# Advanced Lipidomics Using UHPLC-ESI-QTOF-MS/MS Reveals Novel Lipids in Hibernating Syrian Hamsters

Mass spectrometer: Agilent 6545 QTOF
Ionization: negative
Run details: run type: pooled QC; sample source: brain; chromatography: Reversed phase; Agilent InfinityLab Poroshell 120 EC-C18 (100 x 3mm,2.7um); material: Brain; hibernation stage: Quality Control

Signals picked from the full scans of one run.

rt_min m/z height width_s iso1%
0.81 228.064 1.8e3 4 -
0.81 262.049 1.7e3 3 -
0.81 273.086 1.7e3 2 -
0.81 451.329 1.6e3 13 -
0.81 144.045 1.4e3 5 -
0.81 314.111 1.3e3 3 -
0.81 292.058 1.3e3 6 -
0.81 261.050 1.2e3 4 -
0.81 205.052 1.1e3 8 -
0.81 183.016 9.4e2 6 -
0.81 348.096 8.1e2 3 -
0.81 277.120 7.9e2 3 -
0.81 195.102 7.9e2 5 -
0.81 147.045 2.4e3 3 -
0.81 344.135 1.9e3 4 29
0.81 381.191 1.4e3 3 -
0.81 148.043 1.3e3 4 -
0.81 276.068 1.2e3 2 -
0.81 246.075 1.0e3 5 -
0.81 393.228 8.7e2 5 -
0.81 269.032 8.4e2 7 -
0.81 127.113 8.2e2 2 -
0.82 213.055 4.9e3 3 20
0.82 253.082 2.0e3 3 28
0.82 257.109 1.0e3 4 -
0.82 383.207 9.6e2 3 -
0.82 365.195 9.2e2 4 -
0.82 197.118 8.1e2 3 -
0.83 239.068 3.8e3 3 20
0.83 272.086 1.7e3 5 -
0.83 173.117 1.5e3 3 -
0.83 284.099 1.1e3 6 -
0.83 242.101 1.0e3 5 -
0.83 286.103 9.3e2 4 -
0.84 121.029 2.4e3 3 -
0.84 377.232 1.8e3 4 26
0.84 291.146 1.5e3 3 -
0.84 185.118 1.4e3 3 -
0.84 391.211 1.4e3 6 -
0.84 369.228 1.2e3 7 40
